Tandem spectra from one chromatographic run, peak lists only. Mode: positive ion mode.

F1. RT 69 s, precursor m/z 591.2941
-----
591.2928;999
582.7929;33
582.2885;55
518.2711;27
517.7639;42
474.7563;26
474.2504;107
460.2560;35
425.7211;42
425.2264;25
424.7163;63
379.2139;24
361.1988;68
333.1505;45
332.1461;468
314.1312;22
260.1079;22
251.1521;127
244.1313;38
240.1343;32
239.1498;37
235.0921;32
224.1592;29
223.1538;183
223.1027;22
185.0899;39
178.1344;132
157.0989;34
138.0649;31
136.0749;21
130.0509;22
129.1010;88
120.0828;30
110.0709;202
102.0533;26
84.0819;25
-----

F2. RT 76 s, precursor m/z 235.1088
-----
235.1089;718
208.1134;50
207.1108;444
192.1492;21
190.0796;36
189.1017;49
189.0816;21
187.0889;28
175.0888;24
166.0869;21
162.0899;170
160.0710;63
148.0750;28
146.0658;21
144.0812;54
144.0531;36
134.0963;39
131.0455;32
130.0861;23
130.0624;27
128.0481;27
121.0848;44
120.0802;999
117.0727;23
114.0410;46
113.0314;58
110.0718;85
109.0392;28
103.0581;35
103.0217;21
92.0613;21
91.0528;69
86.0965;45
-----

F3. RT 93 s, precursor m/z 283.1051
-----
283.1065;999
281.1089;92
281.0831;53
259.1278;86
253.1376;136
253.0851;72
244.1662;56
235.0681;109
227.0228;64
197.1292;139
190.1225;58
182.1260;50
170.0561;136
167.0466;47
156.0749;100
155.0603;72
151.0180;53
142.0637;92
130.0621;70
119.0507;67
116.0661;61
110.0729;189
84.9577;256
-----

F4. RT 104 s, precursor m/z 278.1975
-----
256.0706;128
254.1255;86
246.1791;373
229.0308;76
227.1591;82
217.1468;79
209.0966;168
206.0537;82
197.1316;388
195.1460;101
191.1210;107
190.0016;95
188.0149;92
186.1732;95
185.1637;617
181.0954;76
170.1339;104
169.1319;816
169.0514;101
165.0869;128
161.0931;79
156.0778;263
148.1148;116
147.1103;275
147.0808;79
139.0895;86
136.0714;79
130.0854;137
129.1012;321
121.0575;82
120.0796;452
116.1551;76
112.1186;82
110.0726;131
86.0959;999
84.0836;388
-----

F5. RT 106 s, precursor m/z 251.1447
-----
235.1305;50
234.1615;60
229.1500;55
226.1276;50
223.1526;124
222.0806;81
222.0487;55
215.1394;57
209.1604;93
206.1291;62
190.1363;55
175.1207;110
173.0786;96
166.0502;65
163.1016;65
156.0773;452
149.0948;60
147.1045;57
139.0951;74
136.0758;50
132.0218;60
130.1042;57
129.1057;108
122.0897;57
120.0789;999
111.0749;100
110.0698;263
103.0557;48
98.0817;50
96.0791;96
95.0826;72
86.0952;488
85.0632;62
84.0796;115
84.0418;72
81.0344;55
-----

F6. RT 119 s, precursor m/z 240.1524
-----
236.1418;25
235.1195;83
234.1235;164
233.1367;27
223.1539;113
207.1519;26
191.1262;32
190.1354;29
182.0797;32
178.1334;147
170.1236;36
168.9815;39
167.0679;105
166.0606;510
164.0444;27
156.0771;81
152.0276;42
149.0787;42
149.0439;39
146.9950;35
138.0541;29
130.0618;30
128.0580;41
123.0835;31
122.0717;26
117.0702;31
116.0696;225
113.0346;30
111.0773;44
110.0716;582
95.0625;45
93.0470;30
86.0970;999
86.0715;25
84.0428;62
83.0613;30
-----

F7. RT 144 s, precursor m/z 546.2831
-----
546.2816;37
431.2215;81
403.2272;46
378.1857;28
377.1828;198
376.1805;999
279.1299;112
269.1632;22
268.1610;165
262.1221;125
261.1190;940
234.1273;82
233.1244;522
215.1358;32
171.1101;72
143.1149;116
137.0771;20
136.0731;259
129.0995;26
116.0685;205
110.0694;20
86.0948;28
-----

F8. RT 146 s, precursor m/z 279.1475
-----
279.1475;111
233.1450;29
166.0732;112
132.0904;36
121.0743;73
120.0705;999
103.0462;42
87.0912;38
86.0891;739
-----

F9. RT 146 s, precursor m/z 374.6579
-----
340.1036;42
263.1263;32
261.0658;34
245.1288;109
245.1076;85
244.1462;999
242.1289;24
240.1163;26
234.0819;58
233.0760;250
229.1340;24
226.1370;86
218.1194;52
217.1139;132
215.0639;102
188.0590;51
186.0796;50
185.0775;267
168.0697;71
167.0676;665
159.0746;29
147.1007;130
140.0591;40
139.0742;26
134.0627;35
130.0722;63
129.0910;162
122.0508;62
120.0707;186
116.0597;158
110.0625;33
104.0441;119
102.0468;90
86.0888;112
84.0736;188
84.0366;121
-----

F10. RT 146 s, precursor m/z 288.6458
-----
252.1242;54
251.1215;451
224.1324;38
223.1295;404
206.1041;30
183.1287;30
179.1159;24
178.1131;237
161.0904;29
138.0500;40
117.0598;33
116.0569;688
111.0612;49
110.0583;999
95.0488;31
93.0340;33
86.0863;232
83.0509;30
-----

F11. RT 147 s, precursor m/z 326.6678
-----
311.1790;23
310.1772;148
245.1038;97
244.1012;999
227.0766;160
213.1350;185
211.1202;39
198.1038;25
197.1062;155
191.1247;42
186.1461;40
185.1437;425
183.1282;22
170.1168;23
169.1143;253
147.0593;235
130.0346;155
115.0731;36
101.0585;20
86.0863;375
84.0342;70
-----

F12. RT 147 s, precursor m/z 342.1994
-----
342.1997;180
230.1303;77
229.1283;999
211.1202;99
199.1574;21
185.1427;25
183.1287;110
86.0863;139
-----

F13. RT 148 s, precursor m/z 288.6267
-----
252.1077;70
251.1046;552
224.1177;44
223.1150;450
211.1060;21
206.0916;26
183.1164;34
178.1015;195
161.0799;41
138.0407;40
117.0526;38
116.0492;842
111.0535;51
110.0510;999
95.0431;20
86.0807;298
83.0447;25
-----

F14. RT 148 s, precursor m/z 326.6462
-----
322.1330;25
311.1580;26
310.1559;125
245.0869;85
244.0845;999
227.0610;142
226.0763;21
213.1207;152
211.1067;48
209.0646;23
197.0922;160
191.1131;28
186.1341;50
185.1315;372
183.1161;39
169.1031;203
147.0496;206
130.0262;115
128.0845;24
116.0498;78
110.0511;25
87.0840;22
86.0807;411
84.0286;62
-----

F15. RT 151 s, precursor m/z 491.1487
-----
344.0826;25
263.0658;66
245.0608;35
235.0784;103
230.0923;112
229.0903;999
217.0730;25
183.0977;23
137.0395;23
136.0369;257
120.0475;37
86.0719;37
-----

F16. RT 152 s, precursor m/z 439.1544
-----
439.1542;245
328.1093;23
327.1080;159
326.1054;999
308.0997;29
244.0534;29
230.0855;61
229.0834;608
215.0696;38
213.0569;22
212.0805;63
211.0780;592
195.0554;21
184.0936;35
183.0916;326
126.0144;62
120.0417;50
116.0340;42
98.0287;90
86.0685;207
-----

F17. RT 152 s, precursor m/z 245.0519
-----
245.0513;999
218.0693;20
217.0657;168
200.0470;13
173.0605;11
172.0581;97
155.0284;43
154.0252;500
153.0176;70
148.0287;35
137.0281;13
131.0061;12
126.0410;16
125.0306;11
121.0451;35
120.0429;415
103.0208;24
98.0293;72
-----

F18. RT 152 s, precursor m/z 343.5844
-----
311.0765;93
310.0915;30
230.0783;90
229.0758;999
217.0577;51
215.0576;26
214.0560;374
197.0347;61
186.0712;150
185.1011;39
183.0857;60
169.0504;202
157.0535;76
156.0403;159
155.0270;79
154.0429;27
152.0294;25
142.0486;420
140.0313;30
139.0483;22
127.0414;98
120.0382;108
116.0296;53
112.0479;133
110.0336;24
86.0661;83
-----

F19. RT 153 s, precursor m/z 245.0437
-----
245.0438;999
218.0550;19
217.0575;152
200.0410;13
172.0520;74
155.0202;27
154.0202;551
153.0128;83
148.0216;35
137.0223;17
130.9984;18
126.0350;18
125.0243;17
121.0424;20
120.0388;402
98.0252;34
-----

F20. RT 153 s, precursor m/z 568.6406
-----
469.0769;28
468.0836;46
440.0949;26
339.0857;99
329.0679;31
263.0518;28
245.0424;32
244.0453;46
243.0536;21
242.0676;20
231.0368;97
230.0336;999
229.0762;42
228.0905;20
227.0243;33
226.0406;217
217.0594;38
215.0645;38
214.0770;25
213.0144;94
211.0731;30
198.0542;70
197.0602;36
183.0847;63
169.0748;20
136.0276;29
133.0145;49
129.0571;103
120.0391;33
116.0310;43
115.0461;63
110.0325;39
86.0662;140
84.0515;45
84.0158;20
-----

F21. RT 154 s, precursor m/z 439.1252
-----
439.1259;674
327.0866;43
326.0841;329
325.1066;86
324.1054;545
296.1208;39
230.0716;26
229.0681;339
212.0669;95
211.0642;999
184.0822;40
183.0799;512
126.0066;36
116.0265;204
98.0230;55
86.0636;354
-----

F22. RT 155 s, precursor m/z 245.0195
-----
245.0192;999
218.0382;14
217.0367;98
172.0355;52
155.0066;28
154.0047;421
152.9975;66
137.0094;19
130.9898;16
126.0215;16
125.0148;19
121.0306;58
120.0271;561
111.9770;12
103.0082;20
98.0159;132
-----

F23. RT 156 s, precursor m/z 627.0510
-----
627.0505;737
530.0446;63
528.0499;41
527.5490;74
399.0122;52
385.0500;21
384.0486;189
383.0461;999
302.0052;25
287.0415;25
286.0395;187
270.0167;21
245.0114;92
230.0485;64
229.0453;509
218.0334;21
217.0296;179
183.0607;38
156.0092;22
155.0073;269
127.0255;160
120.0232;84
-----

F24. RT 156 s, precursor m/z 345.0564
-----
330.0361;35
324.0706;25
319.0633;31
279.0121;27
261.0110;29
252.0338;76
251.0303;829
234.0125;63
233.0274;41
230.0472;39
229.0452;513
224.0511;59
223.0493;506
217.0474;46
211.0443;37
206.0313;45
183.0623;75
179.0509;36
178.0492;311
165.9815;108
138.0000;42
116.0151;371
111.0206;51
110.0184;999
95.0151;31
93.0009;22
86.0550;231
83.0200;43
-----

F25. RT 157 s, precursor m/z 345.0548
-----
330.0340;30
324.0750;23
319.0598;32
279.0121;28
261.0103;35
252.0316;93
251.0291;975
234.0109;73
233.0285;29
230.0460;75
229.0440;677
224.0502;60
223.0478;549
217.0457;66
211.0427;58
206.0297;33
183.0598;70
179.0513;43
178.0474;263
165.9802;56
161.0307;29
137.9990;51
117.0179;30
116.0144;454
111.0207;49
110.0178;999
95.0142;32
93.0001;27
86.0547;321
83.0200;38
-----

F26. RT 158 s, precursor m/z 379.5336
-----
373.9940;83
345.0296;129
344.0243;757
342.0232;92
326.0200;217
316.0209;113
288.0419;46
273.0323;50
269.0453;71
268.0421;577
263.0313;52
247.0174;84
246.0171;76
245.0170;810
244.0164;96
229.0134;285
228.0023;88
226.9969;620
219.0462;58
218.0359;111
217.0334;974
199.0166;289
194.0330;101
183.0272;174
171.0339;419
169.0542;85
169.0198;117
144.0534;40
143.0522;629
141.0368;83
120.0256;357
119.0346;53
118.0315;999
102.0076;444
86.0573;77
84.0053;302
-----

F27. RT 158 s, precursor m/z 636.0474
-----
636.0458;78
522.0351;28
521.0371;103
494.0568;24
493.0545;67
489.0457;42
378.0188;27
377.0169;217
376.0143;999
359.0513;37
358.0484;141
279.0066;134
262.0063;111
261.0390;97
261.0041;643
245.0170;22
244.0181;43
234.0244;84
233.0580;120
233.0219;561
183.0646;31
136.0129;231
121.0273;41
120.0253;354
116.0169;169
86.0564;88
-----

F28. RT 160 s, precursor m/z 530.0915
-----
530.0895;123
442.0918;32
399.0482;26
376.0759;70
302.0322;85
284.0292;28
274.0500;30
230.0686;123
229.0658;999
156.0220;20
155.0207;233
127.0371;218
120.0338;59
86.0632;31
-----

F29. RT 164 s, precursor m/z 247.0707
-----
247.0714;999
245.0497;137
230.0613;106
226.0643;100
220.0884;93
219.0833;635
202.0598;106
184.0544;62
179.0007;72
174.0778;783
173.0340;72
172.0600;69
165.0592;82
164.0591;127
159.0509;72
156.0301;72
155.0244;120
132.0417;110
131.0355;76
130.0266;62
126.0402;155
121.0500;55
120.0449;955
118.0309;89
100.0403;79
91.0291;76
86.0688;96
-----

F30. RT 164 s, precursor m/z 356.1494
-----
356.1493;623
338.0508;62
331.9646;25
275.0761;27
269.0918;27
257.1103;24
245.1118;37
244.1017;141
243.0993;999
241.1214;38
240.1083;39
239.1034;238
237.9971;29
229.0292;23
223.0824;26
215.0509;24
212.0962;25
211.1228;157
199.0293;23
197.1089;137
197.0667;51
183.1288;57
156.1190;33
155.1140;40
155.0652;53
154.1136;481
144.0554;24
136.0310;27
132.0648;35
126.0526;56
121.0428;32
120.0400;29
116.0399;73
112.0787;30
98.0665;118
86.0699;196
-----

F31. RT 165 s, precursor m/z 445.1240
-----
417.1019;27
400.0977;73
399.0950;314
384.1269;140
383.1254;582
371.1079;20
360.0960;51
337.1300;28
302.0664;39
287.1001;33
286.0984;147
270.0739;28
264.0727;27
263.0672;187
261.0510;30
254.0794;24
252.0635;24
246.0639;38
245.0624;239
236.0820;74
235.0805;652
233.0646;23
230.0965;65
229.0926;627
218.0784;53
217.0755;278
183.1004;34
155.0392;188
137.0407;93
136.0381;999
127.0513;128
120.0480;100
119.0169;56
116.0388;55
91.0281;38
86.0724;80
-----

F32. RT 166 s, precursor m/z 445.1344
-----
417.1084;25
400.1061;88
399.1032;299
384.1350;125
383.1340;574
360.1012;47
337.1387;35
302.0751;33
286.1051;144
264.0755;25
263.0727;165
261.0613;29
252.0722;24
246.0705;54
245.0671;208
236.0886;117
235.0861;546
233.0680;21
230.1009;90
229.0985;682
218.0827;34
217.0794;258
183.1029;33
156.0466;21
155.0425;197
137.0444;95
136.0416;999
127.0546;122
120.0505;113
119.0191;43
116.0417;35
91.0317;40
86.0743;72
-----

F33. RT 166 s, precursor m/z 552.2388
-----
552.2389;739
440.1869;24
439.1833;110
421.1789;43
365.1281;25
342.1521;128
326.1278;38
325.1487;83
324.1461;275
245.0537;43
244.0733;28
231.0423;25
230.0985;84
230.0566;90
229.0974;999
215.0852;27
212.0947;38
211.0921;385
200.0906;37
184.1054;41
183.1030;280
144.0627;23
136.0452;34
127.0536;21
126.0224;40
120.0496;34
116.0408;27
110.0446;28
98.0356;22
86.0744;199
-----

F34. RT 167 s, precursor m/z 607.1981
-----
595.1952;26
594.1917;61
592.2137;20
581.2097;22
473.1650;26
408.0988;23
399.1129;30
376.1392;42
366.1384;21
365.1380;119
337.1498;67
326.1358;23
252.0771;21
245.0728;57
244.0743;20
233.0768;23
231.0647;99
230.0620;999
229.1020;61
217.0840;100
213.1127;120
213.0391;76
211.0986;20
185.1233;90
183.1080;85
155.0466;98
136.0442;145
133.0308;34
127.0574;45
120.0537;44
116.0446;38
86.0771;83
-----

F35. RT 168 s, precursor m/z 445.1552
-----
400.1271;56
399.1219;253
384.1519;66
383.1511;495
371.1334;27
360.1192;36
337.1579;32
302.0893;24
286.1161;119
270.0939;32
264.0874;33
263.0867;136
261.0690;23
252.0854;29
246.0812;49
245.0793;172
236.1000;86
235.0974;524
230.1091;34
229.1083;509
218.0929;53
217.0899;252
207.1084;20
183.1129;29
155.0499;135
137.0507;41
136.0482;999
127.0609;146
120.0559;114
119.0243;61
118.0435;22
116.0458;63
91.0349;38
86.0783;70
-----

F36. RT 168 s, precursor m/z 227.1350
-----
227.1361;999
200.1408;37
199.1454;170
184.0792;14
183.1302;72
182.1228;117
181.0598;46
171.0785;22
170.0759;19
157.0986;26
155.1326;47
154.1310;117
151.0245;34
130.0486;25
114.0732;121
113.0153;49
86.0809;542
84.0624;31
-----

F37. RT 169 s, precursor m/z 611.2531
-----
584.2374;57
583.2338;138
492.2442;38
455.1944;44
425.7021;27
425.1984;38
395.2048;95
373.1127;23
367.2138;23
355.1059;30
342.1270;59
297.1553;24
296.1505;155
295.1437;64
287.1061;50
259.1133;26
246.0780;107
245.0753;999
242.1130;27
230.0789;31
229.1193;34
217.1005;54
209.0601;25
198.1008;22
197.0976;196
195.0831;37
181.0685;22
174.0388;50
169.1073;173
148.0376;28
126.0346;24
120.0621;86
116.0529;22
101.0550;53
86.0828;104
84.0315;41
-----

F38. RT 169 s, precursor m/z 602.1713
-----
602.1735;100
488.1297;81
487.1263;180
460.1375;107
459.1351;389
365.1642;58
361.1374;176
360.1352;959
342.1262;62
341.0833;115
340.0803;659
329.1308;44
326.1583;45
264.1007;46
263.0982;193
246.0896;53
245.0892;604
244.0923;45
243.0421;54
241.1168;53
230.0780;103
229.1224;125
218.1030;133
217.1000;999
215.0483;72
211.1110;58
195.0803;44
183.1220;74
167.0555;251
160.0241;48
155.0576;47
136.0538;63
120.0627;243
116.0521;483
114.0721;48
86.0825;131
-----

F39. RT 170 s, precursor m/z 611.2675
-----
584.2475;116
583.2477;328
455.2048;118
427.2156;77
395.2134;94
345.1408;97
344.1373;523
342.1372;183
326.1325;51
298.1725;111
296.1588;137
288.1153;82
287.1132;474
259.1208;253
246.0872;92
245.0822;999
230.0809;57
229.1229;61
229.0897;72
227.0730;185
217.1042;183
199.1184;472
199.0816;122
197.1029;230
195.0867;89
175.0463;62
174.0435;637
171.1270;249
169.1111;244
167.0956;53
126.0380;104
120.0648;216
118.0699;71
101.0576;103
86.0848;170
84.0337;53
-----

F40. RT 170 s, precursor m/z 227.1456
-----
227.1450;999
210.1156;38
208.0444;36
201.0291;33
199.1595;158
183.1671;33
183.0849;32
182.1335;183
179.0872;57
156.0412;27
155.1474;33
155.1311;22
154.1408;126
153.0819;41
143.0965;22
138.1011;25
126.0758;24
114.0725;155
112.0870;25
98.0822;36
87.0910;52
86.0841;693
-----

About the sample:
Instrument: maXis
Run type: blank
Method: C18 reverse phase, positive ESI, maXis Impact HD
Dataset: HMP cultures full set
Tags: bacteria, cultures, gut
